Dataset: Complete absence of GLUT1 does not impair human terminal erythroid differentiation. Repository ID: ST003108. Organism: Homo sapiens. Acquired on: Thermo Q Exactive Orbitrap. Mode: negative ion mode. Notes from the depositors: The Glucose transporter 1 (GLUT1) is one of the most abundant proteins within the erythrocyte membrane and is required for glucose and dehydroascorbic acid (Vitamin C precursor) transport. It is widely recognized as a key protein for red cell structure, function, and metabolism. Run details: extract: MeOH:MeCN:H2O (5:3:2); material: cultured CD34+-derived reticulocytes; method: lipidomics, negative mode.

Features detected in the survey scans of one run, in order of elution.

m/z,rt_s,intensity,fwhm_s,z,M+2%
359.2960,176,5.2e4,3,-,-
802.5245,176,4.9e4,5,-,-
225.1856,176,3.3e4,35,-,-
228.1238,176,3.3e4,28,-,-
130.0398,176,3.0e4,28,-,-
245.1027,176,3.0e4,12,-,-
391.2860,176,2.8e4,24,-,-
727.4431,176,1.3e5,2,1,-
844.5318,176,5.6e4,18,1,-
788.5448,176,5.4e4,6,-,-
864.5897,176,4.5e4,8,-,-
888.5982,176,2.6e4,6,-,-
977.5523,176,2.6e4,2,-,-
1027.5730,176,2.1e4,2,-,-
677.4342,177,1.3e5,2,-,-
917.5954,177,9.0e4,15,-,-
383.3531,177,6.7e4,5,-,-
1033.6643,177,6.2e4,4,1,-
1149.6915,177,5.1e4,2,-,-
786.5297,177,3.7e4,8,-,-
740.4881,177,3.6e4,10,-,-
792.4915,177,3.2e4,5,-,-
899.5835,177,3.1e4,12,-,-
803.5633,177,1.0e5,6,-,-
879.5699,177,9.3e4,4,-,-
310.2752,177,7.3e4,2,-,-
958.6013,177,6.5e4,4,1,-
784.4778,177,4.9e4,2,-,-
391.3169,177,4.4e4,18,-,-
759.5365,177,2.5e4,4,-,-
197.1289,177,2.0e4,3,-,-
880.5723,178,1.2e5,10,-,-
913.5849,178,1.1e5,2,1,36
664.4565,178,8.1e4,3,-,-
949.5986,178,5.3e4,4,-,-
749.5458,178,4.6e4,2,-,-
495.4422,178,4.1e4,4,-,-
906.4999,178,2.8e4,4,-,-
770.5349,178,2.6e4,5,-,-
286.1662,178,2.4e4,9,-,-
257.1757,178,1.8e4,5,-,-
746.1688,178,1.5e5,2,1,-
166.0394,178,5.2e4,3,-,-
314.0778,178,4.9e4,3,-,-
298.0461,178,2.6e4,3,-,-
481.3020,178,2.6e4,6,-,-
465.4313,179,1.2e5,5,1,-
555.4062,179,6.4e4,3,-,-
945.5747,179,5.1e4,4,-,-
774.5289,179,4.8e4,5,-,-
812.5444,179,4.5e4,8,-,-
543.4060,179,4.0e4,3,-,-
820.5703,179,3.2e4,4,-,-
241.0561,179,2.8e4,3,-,-
299.0439,179,2.4e4,9,-,-
239.0956,179,1.9e4,6,-,-
854.5550,180,1.5e5,6,1,-
800.5443,180,1.1e5,8,1,-
335.2957,180,8.8e4,3,-,-
865.5034,180,7.1e4,3,1,-
775.5620,180,6.2e4,3,-,-
795.9339,180,3.7e4,2,-,-
827.5654,180,2.6e4,9,-,-
776.4897,180,2.3e4,4,-,-
231.0867,180,2.1e4,7,-,-
213.1127,180,2.1e4,5,-,-
852.5402,180,1.2e5,8,-,-
835.5451,180,7.2e4,5,1,-
758.5336,180,5.9e4,12,-,-
935.5885,180,5.6e4,2,-,-
569.4228,180,5.4e4,2,-,-
728.4879,180,5.0e4,6,-,-
998.5831,180,3.6e4,2,-,-
802.5018,180,2.4e4,3,-,-
197.1175,180,2.4e4,10,-,-
479.4469,180,2.3e4,2,-,-
329.2881,181,1.5e5,17,-,-
992.6815,181,5.7e4,4,1,-
828.5761,181,3.3e4,9,-,-
181.0709,181,2.2e4,13,-,-
259.1185,181,1.8e4,4,-,-
631.4819,181,1.7e4,2,-,-
816.5767,181,1.4e5,5,1,-
1089.5621,181,1.2e5,2,1,-
902.6129,181,1.1e5,7,1,-
375.2937,181,5.3e4,17,-,-
1013.6119,181,4.7e4,2,-,-
774.4936,181,4.1e4,2,-,-
845.5741,181,3.7e4,15,-,-
323.2955,181,3.6e4,7,-,-
833.5314,181,3.4e4,4,-,-
791.4864,181,2.7e4,5,-,-
186.1128,181,2.2e4,8,-,-
785.5552,181,2.0e4,3,-,-
745.1398,181,1.9e4,5,-,-
854.4984,182,1.5e5,2,1,-
752.4877,182,1.1e5,3,1,-
461.3638,182,5.5e4,3,-,-
326.3148,182,2.8e4,3,-,-
126.0548,182,1.7e4,2,-,-
